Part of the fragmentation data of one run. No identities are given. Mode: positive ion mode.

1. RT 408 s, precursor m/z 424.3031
strong (>30%): 424.303
medium (5-30%): 89.058 99.081 113.088 127.038 143.981 146.056 151.143 165.095 175.995 240.134 242.217 318.205 324.333 406.292 417.817 418.307 421.355

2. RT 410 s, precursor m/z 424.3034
strong (>30%): 424.305
medium (5-30%): 89.058 125.094 133.086 163.076 164.085 180.085 211.167 221.139 260.924 275.142 280.267 290.272 325.333 345.075 385.180 401.199 417.819

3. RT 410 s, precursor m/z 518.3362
strong (>30%): 111.114 127.108 133.036 160.114 177.113 187.131 221.139 265.159 383.189 409.806 421.359 422.358 438.374 439.377 497.172 501.291 503.330 507.473

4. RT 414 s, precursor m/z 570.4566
strong (>30%): 133.086 171.069 177.109 177.138 178.124 221.139 227.160 269.252 283.257 348.221 373.722 397.255 443.285 481.265 487.360 553.428 562.891 570.457

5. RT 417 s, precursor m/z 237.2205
strong (>30%): 109.118 121.101 139.111 163.152 164.096 203.148 227.160
medium (5-30%): 121.054 221.136

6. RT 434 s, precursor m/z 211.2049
strong (>30%): 85.101 95.085 97.098 109.100 111.034 123.116 137.128 176.103 193.139 193.186
medium (5-30%): 200.136

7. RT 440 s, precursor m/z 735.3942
strong (>30%): 735.391
medium (5-30%): 89.059 133.084 177.131 235.138 249.090 265.176 281.245 284.132 297.274 309.278 377.268 615.444 633.448 635.478 723.996 724.004 726.471

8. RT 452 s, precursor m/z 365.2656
strong (>30%): 365.266
medium (5-30%): 151.097 181.126 185.029 231.873 235.086 238.893 240.226 250.083 251.083 293.876 314.781 319.289 320.279 328.293 347.277 348.317 363.263

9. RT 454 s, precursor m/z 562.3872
strong (>30%): 283.262
medium (5-30%): 89.058 133.089 239.237 284.262 307.263 308.271 329.187 337.208 553.878 554.381 554.887 556.357 556.847 562.392
weak (<5%): 135.103 209.202 274.133

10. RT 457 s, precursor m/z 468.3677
strong (>30%): 188.127 468.368
medium (5-30%): 79.076 142.086 170.119 189.130 196.070 206.139 207.143 239.148 283.258 284.260 466.343
weak (<5%): 99.059 113.052 140.060 188.179 338.306

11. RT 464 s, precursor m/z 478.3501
strong (>30%): 478.350
medium (5-30%): 239.236 251.043 283.269
weak (<5%): 152.151 166.108 193.026 217.108 251.206 309.277 338.200 351.190 363.180 406.292 413.836 419.228 460.331 470.312

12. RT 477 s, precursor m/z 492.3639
strong (>30%): 492.362
medium (5-30%): 85.065 126.061 127.110 129.056 147.057 149.092 153.099 188.128 210.100 210.120 257.164 269.245 283.260 297.274 330.928 475.300 478.369

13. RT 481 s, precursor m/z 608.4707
strong (>30%): 309.279
medium (5-30%): 105.069 140.067 167.111 188.133 259.177 284.265 310.283 311.285 327.226 329.227 393.255 471.377 591.439 592.446 595.528 606.401 608.469

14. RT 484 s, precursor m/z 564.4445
strong (>30%): 93.068 163.127 166.090 185.154 209.130 236.164 247.239 283.257 284.275 284.804 309.279 310.281 315.134 376.178 424.315 461.815 516.428 547.419

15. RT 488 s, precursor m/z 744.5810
strong (>30%): 133.082 744.589
medium (5-30%): 89.061 111.120 177.108 215.150 225.252 226.956 227.178 265.161 271.199 316.233 381.308 397.774 437.224 492.366 603.526 741.489

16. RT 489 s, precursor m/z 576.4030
strong (>30%): 311.292 312.298
medium (5-30%): 99.046 121.102 131.076 132.073 133.084 217.107 236.048 273.128 293.679 296.157 338.196 567.884 570.388 570.890 574.842 576.406

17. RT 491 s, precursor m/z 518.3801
strong (>30%): 515.822 518.380
medium (5-30%): 111.085 177.120 219.210 227.121 230.220 245.166 309.278 310.292 383.782 419.379 470.369 481.346 481.376 515.318 516.326 516.819

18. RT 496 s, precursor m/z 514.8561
strong (>30%): 311.294
medium (5-30%): 89.062 93.069 107.090 133.086 144.079 177.118 179.115 210.123 221.139 262.126 267.270 311.260 312.295 371.221 443.376 497.379 506.343

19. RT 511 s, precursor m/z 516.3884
strong (>30%): 157.084 170.118 188.128 201.111 217.106 281.250 342.263 403.213 516.382
medium (5-30%): 155.145 173.161 207.140 213.186 229.184 251.178 344.271 459.267 499.364

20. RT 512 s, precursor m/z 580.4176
strong (>30%): 142.098 155.182 171.095 215.161 283.263 327.283 344.193 386.192 416.367 439.317 525.362 538.323 549.429 570.337 575.385 578.454 578.637 580.414

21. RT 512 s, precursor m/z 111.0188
strong (>30%): 83.083 97.956 98.007 106.015

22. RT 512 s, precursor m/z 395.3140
strong (>30%): 395.313
medium (5-30%): 172.113 265.258 272.281 393.294
weak (<5%): 151.109 154.090 168.038 171.072 172.132 186.903 203.021 222.172 226.217 335.199 363.172 376.325 378.349

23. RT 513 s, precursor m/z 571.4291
strong (>30%): 133.084 146.092 177.112 188.127 563.415 571.430
medium (5-30%): 102.065 117.087 188.106 221.148 265.170 271.232 429.274 437.280 448.393 562.921 563.938 569.884

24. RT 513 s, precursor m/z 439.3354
strong (>30%): 149.058 255.231
medium (5-30%): 94.986 105.031 125.092 133.098 154.090 166.993 203.097 241.220 256.232 297.881 298.299 309.136 355.268 420.299 421.291 422.364

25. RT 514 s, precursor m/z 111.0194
strong (>30%): 88.003 89.004 97.010 100.007 106.019 109.020
medium (5-30%): 111.018

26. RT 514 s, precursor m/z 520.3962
strong (>30%): 311.295 520.394
medium (5-30%): 111.047 115.111 116.074 123.112 173.091 173.155 188.131 210.109 211.252 218.125 231.199 269.738 312.297 381.325 414.297 450.315

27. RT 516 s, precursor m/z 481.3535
strong (>30%): 109.103 481.355
medium (5-30%): 83.080 133.089 143.102 157.122 167.176 169.127 172.145 211.127 288.973 312.701 329.037 386.868 404.163 435.358 479.334 479.363

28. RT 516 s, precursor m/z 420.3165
strong (>30%): 123.117 149.022 176.980 212.087 282.197 321.148 324.316 420.315
medium (5-30%): 86.102 151.104 188.999 195.126 365.183 365.312 395.229 398.326 403.361 414.929

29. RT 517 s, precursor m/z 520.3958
strong (>30%): 520.400
medium (5-30%): 111.049 129.070 173.156 177.115 191.135 240.892 269.232 282.281 283.257 333.164 357.775 381.386 387.263 429.280 473.361 483.391 513.902

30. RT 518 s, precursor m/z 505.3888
strong (>30%): 89.059 102.070 133.087 179.107 199.122 201.113 217.108 225.091 298.673 337.306 346.787 370.727 373.207 373.711 464.342 468.916 496.869 503.376

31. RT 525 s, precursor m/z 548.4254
strong (>30%): 115.114 117.092 118.098 173.152 174.156 185.138 214.148 231.195 233.173 272.203 289.994 339.320 522.090 540.426 540.903 542.392 546.423 548.420

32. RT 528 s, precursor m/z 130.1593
strong (>30%): 129.056 130.163
medium (5-30%): 130.070 130.086

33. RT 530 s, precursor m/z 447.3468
strong (>30%): 301.198 402.738 409.353 447.342
medium (5-30%): 107.966 141.161 201.144 203.180 204.181 217.193 236.910 242.852 244.895 282.097 303.853 368.248 431.376 445.365

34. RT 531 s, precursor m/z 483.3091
strong (>30%): 483.310
medium (5-30%): 101.071 159.984 163.104 183.136 188.136 193.123 284.278 285.026 287.165 339.328 340.323 343.228 353.319 443.319 469.343 480.529 481.373

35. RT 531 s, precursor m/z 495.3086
strong (>30%): 495.309
medium (5-30%): 109.062 115.112 189.092 191.098 195.101 209.153 226.950 268.841 297.291 312.163 364.192 396.760 428.712 450.737 452.731 493.378 493.421

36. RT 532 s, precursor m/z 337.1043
strong (>30%): 237.133 337.105
medium (5-30%): 127.146 151.096 155.106 160.996 200.860 220.864 225.002 236.883 239.134 278.894 298.296 303.174 313.087 335.181
weak (<5%): 207.836

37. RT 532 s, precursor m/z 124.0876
strong (>30%): 124.085
weak (<5%): 85.555

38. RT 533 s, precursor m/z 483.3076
strong (>30%): 483.310
medium (5-30%): 90.973 126.030 165.129 165.149 171.103 189.111 200.860 237.225 237.933 247.168 275.195 300.143 326.284 329.325 339.336 421.241 468.379

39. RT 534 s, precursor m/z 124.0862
strong (>30%): 123.965 124.039 124.088
medium (5-30%): 123.089

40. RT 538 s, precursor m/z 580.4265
strong (>30%): 115.110 173.153 243.173 571.910
medium (5-30%): 81.031 116.115 117.093 185.133 214.161 232.194 233.173 272.194 311.303 476.732 569.433 577.418 578.412 580.420

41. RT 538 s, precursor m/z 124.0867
strong (>30%): 124.087
medium (5-30%): 123.090 124.039

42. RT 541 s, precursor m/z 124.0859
strong (>30%): 124.086
weak (<5%): 93.995

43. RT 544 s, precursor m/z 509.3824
strong (>30%): 509.382
medium (5-30%): 101.071 142.939 158.973 184.886 193.198 302.807 507.329
weak (<5%): 93.007 153.134 172.137 311.254 330.799 333.190 333.651 441.295 465.775 503.849

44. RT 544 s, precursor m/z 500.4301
strong (>30%): 188.128 497.321 498.331 500.431
medium (5-30%): 80.053 80.945 111.043 129.061 155.108 164.909 189.135 206.137 217.114 223.133 257.305 475.401 481.458 498.392

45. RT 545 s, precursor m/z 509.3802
strong (>30%): 142.938 509.382
medium (5-30%): 172.113 173.090 201.144 238.909 285.815 312.163 339.833 343.136 349.168 381.328 408.788 469.369 489.800 506.480 507.397 507.466

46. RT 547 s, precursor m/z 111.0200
strong (>30%): 92.942 97.901 100.015

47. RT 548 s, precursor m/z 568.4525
strong (>30%): 164.921 171.131 188.132 295.186 314.233 315.237 424.340 425.343 568.444
medium (5-30%): 172.145 187.983 233.994 262.052 293.171 298.279 327.211 513.834 548.504

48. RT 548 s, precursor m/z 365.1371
strong (>30%): 90.976 107.071 158.962 174.991 182.969 226.953 239.106 250.976 251.124 279.140 348.277 363.282 365.133
medium (5-30%): 151.096

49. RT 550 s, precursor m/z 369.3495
strong (>30%): 109.103 161.131 229.196 288.287 369.349
medium (5-30%): 121.097 125.096 147.113 149.136 165.153 188.147 191.180 201.161 209.124 228.961 233.228 243.149 287.279

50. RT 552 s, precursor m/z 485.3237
strong (>30%): 485.326
medium (5-30%): 81.068 99.079 116.003 121.069 191.112 206.140 229.181 242.224 243.227 264.265 284.811 451.311 451.400 464.433 483.317 483.407 483.488

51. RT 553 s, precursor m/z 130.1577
strong (>30%): 111.020 130.158
medium (5-30%): 99.511 108.517

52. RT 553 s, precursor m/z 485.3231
strong (>30%): 485.323
medium (5-30%): 77.039 85.103 93.066 107.082 123.077 124.122 162.148 184.894 243.103 259.251 297.239 369.355 370.358 371.355 422.809 467.441 483.415

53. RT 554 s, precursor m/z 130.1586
strong (>30%): 130.157
medium (5-30%): 88.001 99.884 101.013 111.020 115.971 116.973

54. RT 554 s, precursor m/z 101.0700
strong (>30%): 101.069
medium (5-30%): 92.354

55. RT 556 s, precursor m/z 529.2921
strong (>30%): 142.937 160.947 511.277
medium (5-30%): 97.098 155.103 158.957 219.210 225.157 281.243 295.268 346.813 370.348 407.339 423.418 521.373 522.391 526.816 527.273

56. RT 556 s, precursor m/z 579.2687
strong (>30%): 142.939 164.920
medium (5-30%): 159.147 165.922 166.921 167.145 190.165 193.134 207.054 212.922 212.960 217.078 410.327 425.183 462.345 523.482 577.510 579.260

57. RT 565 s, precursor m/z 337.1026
strong (>30%): 190.895 208.911 217.043 321.213 337.105
medium (5-30%): 135.117 168.990 191.130 316.140 319.169

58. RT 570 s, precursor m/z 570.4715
strong (>30%): 124.087 164.918 189.134 314.235 315.254 342.271 426.358 427.355 464.828 505.379 570.478
medium (5-30%): 197.116 206.140 297.280 332.261 362.934 394.238 398.337

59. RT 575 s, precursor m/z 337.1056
strong (>30%): 133.000 295.190 337.106
medium (5-30%): 167.915 184.887 226.941 335.217
weak (<5%): 234.155

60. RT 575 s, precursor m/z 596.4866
strong (>30%): 102.055 103.076 177.128 188.129 199.167 206.151 314.232 324.262 336.923 342.263 343.263 394.791 424.343 425.346 452.369 583.228 593.474 596.481

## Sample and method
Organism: Homo sapiens
MS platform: maXis
Clinical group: healthy
Treatment: personal products resumed
Material: skin swab, Face
Method: C18 positive ESI, maXis Q-TOF
Time: week 9
Study: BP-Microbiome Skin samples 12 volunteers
